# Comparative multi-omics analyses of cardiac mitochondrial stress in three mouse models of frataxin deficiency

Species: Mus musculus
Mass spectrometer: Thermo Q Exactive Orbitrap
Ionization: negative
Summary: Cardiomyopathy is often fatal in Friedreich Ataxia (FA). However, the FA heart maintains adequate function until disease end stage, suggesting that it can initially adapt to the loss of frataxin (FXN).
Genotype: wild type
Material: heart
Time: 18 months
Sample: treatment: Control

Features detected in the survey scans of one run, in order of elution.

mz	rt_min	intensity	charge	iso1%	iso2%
256.971	14.51	7.6e4	-	-	-
264.951	14.51	7.4e4	-	-	-
134.895	14.51	5.4e4	-	-	-
138.980	14.51	3.9e4	-	-	-
266.900	14.53	2.1e5	-	-	-
374.997	14.53	3.6e4	-	-	-
485.986	14.53	3.6e4	-	-	-
246.941	14.53	3.5e4	-	-	-
359.002	14.56	1.2e5	-	-	-
394.924	14.56	8.7e4	-	-	-
148.964	14.56	8.3e4	-	-	-
372.040	14.56	6.5e4	2	33	-
345.024	14.56	3.3e4	-	-	-
267.900	14.56	2.9e4	-	-	-
156.936	14.56	2.8e4	-	-	-
371.538	14.58	3.0e5	1	7	-
372.982	14.58	1.6e5	-	-	-
388.009	14.58	1.3e5	-	-	-
744.084	14.58	1.0e5	1	25	-
245.951	14.58	2.6e4	-	-	-
324.909	14.60	1.1e5	-	-	-
194.917	14.60	4.7e4	-	-	-
183.011	14.60	4.7e4	-	-	-
246.932	14.60	3.4e4	-	-	-
308.048	14.60	3.1e4	-	-	-
178.922	14.60	3.0e4	-	-	-
183.507	14.60	2.8e4	-	-	-
390.993	14.60	2.6e4	-	-	-
463.996	14.62	1.1e5	-	-	-
252.943	14.62	8.8e4	-	-	-
539.984	14.62	6.4e4	-	-	-
342.920	14.62	5.2e4	-	-	-
187.025	14.62	5.0e4	-	-	-
218.944	14.62	3.9e4	-	-	-
485.975	14.62	3.9e4	-	-	-
370.969	14.62	3.4e4	-	-	-
176.035	14.62	2.7e4	-	-	-
433.983	14.62	2.7e4	-	-	-
302.966	14.64	3.5e5	1	7	-
98.956	14.64	3.0e5	-	-	-
115.040	14.64	2.7e5	-	-	-
216.909	14.64	2.4e5	-	-	-
196.932	14.64	1.4e5	-	-	-
195.927	14.64	1.2e5	-	-	-
196.885	14.64	1.0e5	-	-	-
176.917	14.64	7.7e4	-	-	-
127.004	14.64	6.9e4	-	-	-
304.982	14.64	6.7e4	-	-	-
98.964	14.64	5.9e4	-	-	-
320.977	14.64	5.7e4	-	-	-
306.998	14.64	4.2e4	-	-	-
97.959	14.64	4.2e4	-	-	-
561.973	14.64	4.0e4	-	-	-
176.933	14.64	3.5e4	-	-	-
254.895	14.64	3.1e4	-	-	-
223.010	14.64	3.0e4	-	-	-
118.942	14.64	2.8e4	-	-	-
113.061	14.64	2.7e4	-	-	-
288.987	14.66	1.6e5	-	-	-
216.919	14.66	1.3e5	-	-	-
254.904	14.66	1.3e5	-	-	-
275.018	14.66	6.7e4	-	-	-
175.937	14.66	5.2e4	-	-	-
200.945	14.66	4.9e4	-	-	-
178.963	14.66	4.8e4	-	-	-
238.901	14.66	4.5e4	-	-	-
336.878	14.66	3.6e4	-	-	-
272.922	14.66	3.4e4	-	-	-
314.896	14.66	3.3e4	-	-	-
177.033	14.66	3.3e4	-	-	-
122.976	14.66	3.0e4	-	-	-
270.925	14.69	3.2e5	-	-	-
252.915	14.69	2.0e5	-	-	-
232.010	14.69	1.6e5	-	-	-
272.915	14.69	1.2e5	-	-	-
604.070	14.69	1.1e5	1	22	-
103.004	14.69	1.0e5	-	-	-
167.504	14.69	4.3e4	-	-	-
291.990	14.69	4.0e4	-	-	-
271.925	14.69	3.9e4	-	-	-
330.892	14.69	3.5e4	-	-	-
168.981	14.69	3.2e4	-	-	-
348.903	14.71	1.2e5	-	-	-
344.029	14.71	1.2e5	-	-	-
298.024	14.71	6.7e4	-	-	-
160.025	14.71	3.8e4	-	-	-
404.043	14.71	3.1e4	-	-	-
116.929	14.73	1.2e5	-	-	-
357.998	14.73	4.7e4	-	-	-
119.030	14.73	3.3e4	-	-	-
138.971	14.75	2.4e5	-	-	-
246.062	14.75	8.2e4	-	-	-
172.958	14.75	6.2e4	-	-	-
200.986	14.75	5.0e4	-	-	-
354.062	14.75	5.0e4	-	-	-
254.913	14.77	1.0e5	-	-	-
176.936	14.77	9.8e4	-	-	-
388.065	14.77	8.0e4	-	-	-
252.924	14.77	5.7e4	-	-	-
328.925	14.77	4.1e4	-	-	-
173.009	14.80	3.1e5	-	-	-
390.525	14.80	5.0e4	-	-	-
254.991	14.80	2.5e4	-	-	-
223.020	14.82	4.1e4	-	-	-
380.544	14.82	3.7e4	-	-	-
251.961	14.82	2.7e4	-	-	-
304.188	14.84	3.0e5	1	13	-
230.151	14.84	1.2e5	-	-	-
402.995	14.84	5.9e4	-	-	-
373.972	14.84	4.0e4	-	-	-
342.143	14.84	3.3e4	-	-	-
442.974	14.84	3.1e4	-	-	-
398.956	14.84	2.9e4	-	-	-
458.948	14.86	1.3e5	-	-	-
480.930	14.86	4.2e4	-	-	-
687.107	14.86	3.6e4	-	-	-
76.012	14.86	2.6e4	-	-	-
325.071	14.88	6.7e4	-	-	-
360.971	14.90	3.0e5	-	-	-
482.961	14.90	2.3e5	-	-	-
254.982	14.90	7.6e4	-	-	-
191.005	14.92	1.4e5	-	-	-
168.991	14.92	1.1e5	-	-	-
338.005	14.92	6.1e4	-	-	-
291.027	14.92	3.8e4	-	-	-
89.007	14.92	3.4e4	-	-	-
177.048	14.92	3.2e4	-	-	-
169.051	14.92	2.8e4	-	-	-
782.012	14.92	2.7e4	-	-	-
380.957	14.92	2.7e4	-	-	-
191.008	14.94	2.5e5	1	20	-
190.951	14.94	2.3e5	1	8	-
191.087	14.94	1.6e5	-	-	-
78.959	14.94	1.0e5	-	-	-
290.945	14.94	7.9e4	-	-	-
343.050	14.94	6.4e4	-	-	-
377.013	14.94	4.9e4	-	-	-
166.018	14.94	4.4e4	-	-	-
330.953	14.94	3.1e4	-	-	-
130.042	14.94	3.0e4	-	-	-
179.056	14.94	2.9e4	-	-	-
199.001	14.94	2.9e4	-	-	-
554.974	14.94	2.7e4	-	-	-
678.985	14.97	2.6e5	1	28	-
122.025	14.97	2.1e5	-	-	-
700.968	14.97	1.5e5	-	-	-
296.982	14.97	1.4e5	-	-	-
374.959	14.97	4.8e4	-	-	-
405.016	14.97	4.3e4	-	-	-
288.997	14.97	3.0e4	-	-	-
391.032	14.99	2.5e5	1	14	-
217.016	14.99	1.7e5	-	-	-
425.003	14.99	1.0e5	1	16	23
136.040	14.99	9.6e4	-	-	-
184.955	14.99	8.1e4	-	-	-
273.022	14.99	7.6e4	-	-	-
390.036	14.99	5.8e4	-	-	-
574.980	14.99	5.6e4	-	-	-
531.016	14.99	5.6e4	-	-	-
481.977	14.99	4.2e4	-	-	-
138.056	14.99	4.0e4	-	-	-
130.998	14.99	3.5e4	-	-	-
672.956	14.99	3.5e4	-	-	-
550.076	14.99	2.6e4	-	-	-
405.028	15.01	2.5e5	1	15	-
552.999	15.01	2.3e5	1	18	-
213.002	15.01	1.7e5	-	-	-
168.999	15.01	1.0e5	-	-	-
347.002	15.01	7.0e4	-	-	-
219.011	15.01	4.2e4	-	-	-
216.020	15.01	4.2e4	-	-	-
446.962	15.01	4.0e4	-	-	-
190.380	15.01	3.4e4	-	-	-
722.948	15.01	2.7e4	-	-	-
117.039	15.01	2.6e4	-	-	-
135.045	15.03	9.2e4	-	-	-
436.966	15.03	6.7e4	-	-	-
232.988	15.03	6.1e4	-	-	-
190.015	15.03	5.6e4	-	-	-
407.005	15.03	4.0e4	-	-	-
427.010	15.03	3.9e4	-	-	-
650.974	15.03	3.5e4	-	-	-
142.015	15.03	3.3e4	-	-	-
141.056	15.03	3.3e4	-	-	-
798.942	15.03	3.2e4	-	-	-
149.061	15.03	2.7e4	-	-	-
310.979	15.05	1.4e5	-	-	-
450.949	15.05	4.1e4	-	-	-
113.013	15.05	2.7e4	-	-	-
111.020	15.07	2.5e5	-	-	-
164.035	15.07	6.1e4	-	-	-
310.965	15.07	6.0e4	-	-	-
485.199	15.07	5.5e4	-	-	-
312.955	15.07	4.1e4	-	-	-
180.030	15.07	3.1e4	-	-	-
85.029	15.09	3.5e5	1	6	-
130.051	15.09	3.2e5	-	-	-
372.971	15.09	3.1e5	-	-	-
295.004	15.09	4.4e4	-	-	-
197.045	15.09	2.6e4	-	-	-
293.997	15.12	1.9e5	-	-	-
371.974	15.12	8.1e4	-	-	-
123.009	15.12	5.8e4	-	-	-
408.956	15.12	3.7e4	-	-	-
296.990	15.12	3.4e4	-	-	-
138.031	15.12	3.3e4	-	-	-
332.961	15.14	5.2e4	-	-	-
373.972	15.16	3.8e4	-	-	-
119.030	15.20	3.2e4	-	-	-
323.146	15.22	1.1e5	-	-	-
191.012	15.25	2.9e5	-	-	-
304.061	15.25	1.7e5	1	13	-
150.001	15.25	3.5e4	-	-	-
177.020	15.25	2.7e4	-	-	-
146.046	15.27	2.8e5	-	-	-
145.062	15.27	2.0e5	-	-	-
122.025	15.27	1.9e5	-	-	-
346.056	15.27	1.5e5	-	-	-
190.949	15.27	1.0e5	-	-	-
171.006	15.27	5.3e4	-	-	-
185.118	15.27	2.9e4	-	-	-
130.042	15.27	2.8e4	-	-	-
194.946	15.29	1.8e5	-	-	-
205.035	15.29	1.7e5	-	-	-
368.999	15.29	3.5e4	-	-	-
154.928	15.29	2.8e4	-	-	-
480.930	15.31	5.3e4	-	-	-
314.906	15.31	4.4e4	-	-	-
265.057	15.33	1.8e5	-	-	-
216.928	15.33	1.3e5	-	-	-
347.060	15.33	4.4e4	-	-	-
308.058	15.33	4.3e4	-	-	-
313.186	15.33	4.3e4	-	-	-
175.025	15.33	4.2e4	-	-	-
385.016	15.33	3.8e4	-	-	-
198.918	15.33	3.2e4	-	-	-
336.887	15.33	2.6e4	-	-	-
78.959	15.35	7.9e4	-	-	-
241.086	15.35	3.0e4	-	-	-
309.105	15.35	2.9e4	-	-	-
146.102	15.37	3.6e5	-	-	-
165.041	15.37	3.4e4	-	-	-
542.047	15.37	3.1e4	-	-	-
227.101	15.40	1.3e5	-	-	-
191.091	15.40	9.9e4	-	-	-
444.070	15.40	9.3e4	-	-	-
146.095	15.40	4.5e4	-	-	-
484.049	15.42	2.1e5	1	16	-
231.032	15.42	1.6e5	2	25	-
203.057	15.42	2.9e4	-	-	-
560.044	15.44	5.5e4	-	-	-
582.026	15.44	5.4e4	-	-	-
243.075	15.44	3.9e4	-	-	-
254.914	15.44	3.7e4	-	-	-
145.062	15.50	1.3e5	-	-	-
190.951	15.50	7.5e4	-	-	-
177.032	15.52	3.3e4	-	-	-
139.004	15.55	4.7e4	-	-	-
464.098	15.57	1.1e5	1	16	-
190.949	15.57	6.1e4	-	-	-
154.966	15.59	1.4e5	-	-	-
216.981	15.59	3.7e4	-	-	-
150.001	15.59	3.2e4	-	-	-
154.975	15.61	1.3e5	-	-	-
386.033	15.61	2.7e4	-	-	-
125.024	15.66	6.3e4	-	-	-
119.031	15.66	3.3e4	-	-	-
120.035	15.66	2.8e4	-	-	-
116.983	15.68	3.4e5	-	-	-
88.040	15.68	3.0e5	-	-	-
102.056	15.68	2.1e5	-	-	-
121.031	15.68	8.5e4	-	-	-
98.967	15.70	3.6e4	-	-	-
316.023	15.70	3.3e4	-	-	-
119.039	15.72	3.5e4	-	-	-
119.038	15.77	6.8e4	-	-	-
337.111	15.77	5.9e4	-	-	-
271.081	15.79	1.6e5	-	-	-
293.063	15.79	1.3e5	-	-	-
119.031	15.79	3.1e4	-	-	-
131.083	15.81	2.7e5	1	7	-
347.216	15.81	5.5e4	-	-	-
375.066	15.81	4.1e4	-	-	-
391.040	15.81	3.9e4	-	-	-
231.063	15.81	3.5e4	-	-	-
445.193	15.81	3.0e4	-	-	-
255.108	15.83	3.2e5	1	8	-
369.198	15.83	6.3e4	-	-	-
174.102	15.83	5.6e4	-	-	-
238.870	15.83	4.3e4	-	-	-
209.081	15.83	3.5e4	-	-	-
234.872	15.83	3.5e4	-	-	-
156.078	15.83	3.3e4	-	-	-
237.871	15.85	3.7e4	-	-	-
195.087	15.85	2.6e4	-	-	-
467.175	15.85	2.6e4	-	-	-
114.936	15.87	6.3e4	-	-	-
122.025	15.90	2.2e5	-	-	-
240.871	15.90	6.1e4	-	-	-
162.893	15.92	2.7e4	-	-	-
119.039	15.96	3.3e4	-	-	-
521.983	15.98	6.7e4	-	-	-
579.027	16.01	2.8e5	1	17	-
601.009	16.01	4.0e4	-	-	-
289.010	16.03	7.4e4	-	-	-
402.995	16.03	2.9e4	-	-	-
114.936	16.05	5.5e4	-	-	-
372.971	16.12	1.6e5	-	-	-
371.974	16.12	4.0e4	-	-	-
187.120	16.14	3.0e4	-	-	-
178.973	16.16	3.1e5	-	-	-
174.947	16.16	1.9e5	-	-	-
248.024	16.16	5.7e4	-	-	-
271.105	16.16	2.9e4	-	-	-
298.932	16.21	4.8e4	-	-	-
191.013	16.23	7.8e4	-	-	-
145.014	16.23	5.2e4	-	-	-
252.924	16.23	4.9e4	-	-	-
408.890	16.23	4.7e4	-	-	-
312.904	16.23	2.8e4	-	-	-
146.046	16.25	2.9e5	-	-	-
145.062	16.25	1.6e5	-	-	-
168.005	16.25	8.9e4	-	-	-
166.054	16.25	6.3e4	-	-	-
170.997	16.25	5.2e4	-	-	-
171.006	16.25	4.2e4	-	-	-
207.015	16.25	2.9e4	-	-	-
418.111	16.25	2.6e4	-	-	-
430.873	16.28	4.1e4	-	-	-
114.936	16.30	6.4e4	-	-	-
171.030	16.39	8.3e4	-	-	-
184.955	16.48	3.1e4	-	-	-
150.001	16.48	2.9e4	-	-	-
274.872	16.50	3.1e4	-	-	-
250.948	16.52	5.8e4	-	-	-
290.945	16.52	3.4e4	-	-	-
136.965	16.52	3.1e4	-	-	-
406.902	16.54	9.3e4	1	24	-
119.031	16.54	3.5e4	-	-	-
328.925	16.57	1.3e5	-	-	-
196.895	16.57	9.9e4	-	-	-
216.854	16.59	9.9e4	-	-	-
135.895	16.59	4.1e4	-	-	-
150.001	16.59	2.9e4	-	-	-
273.883	16.61	1.3e5	-	-	-
394.907	16.61	4.0e4	-	-	-
294.831	16.61	4.0e4	-	-	-
119.031	16.63	3.4e4	-	-	-
350.861	16.66	5.2e4	-	-	-
270.889	16.66	3.5e4	-	-	-
141.011	16.70	2.6e4	-	-	-
134.895	16.72	3.4e5	-	-	-
192.911	16.72	2.0e5	-	-	-
196.903	16.72	1.6e5	-	-	-
274.881	16.72	5.6e4	-	-	-
196.984	16.72	4.3e4	-	-	-
122.025	16.77	2.1e5	-	-	-
119.031	16.77	3.0e4	-	-	-
196.910	16.79	5.3e4	-	-	-
235.954	16.90	8.2e4	-	-	-
208.935	16.95	6.5e4	-	-	-
210.932	16.95	2.7e4	-	-	-
146.046	16.99	1.8e5	-	-	-
145.062	16.99	1.2e5	-	-	-
167.021	16.99	1.1e5	-	-	-
168.005	16.99	8.8e4	-	-	-
122.025	17.04	1.9e5	-	-	-
237.125	17.08	9.4e4	-	-	-
150.001	17.13	3.0e4	-	-	-
136.892	17.17	1.1e5	-	-	-
239.140	17.17	4.7e4	-	-	-
173.958	17.19	3.4e4	-	-	-
166.015	17.19	2.7e4	-	-	-
260.976	17.22	1.4e5	-	-	-
114.934	17.22	1.1e5	-	-	-
118.927	17.22	6.6e4	-	-	-
119.031	17.22	3.0e4	-	-	-
169.098	17.24	4.2e4	-	-	-
352.105	17.24	3.7e4	-	-	-
117.929	17.26	2.4e5	-	-	-
364.961	17.28	7.9e4	-	-	-
282.958	17.31	1.2e5	-	-	-
150.001	17.35	2.8e4	-	-	-
116.934	17.37	3.0e4	-	-	-
181.009	17.40	1.2e5	-	-	-
122.025	17.44	2.1e5	-	-	-
446.964	17.46	3.7e4	-	-	-
147.020	17.49	6.9e4	-	-	-
141.011	17.49	4.1e4	-	-	-
374.961	17.51	3.3e4	-	-	-
328.984	17.53	5.3e4	-	-	-
127.001	17.53	3.5e4	-	-	-
141.011	17.55	3.9e4	-	-	-
154.947	17.60	3.0e4	-	-	-
112.937	17.62	7.8e4	-	-	-
150.001	17.62	2.6e4	-	-	-
122.025	17.64	2.1e5	-	-	-
179.045	17.64	6.7e4	-	-	-
204.971	17.64	6.0e4	-	-	-
391.021	17.64	4.1e4	-	-	-
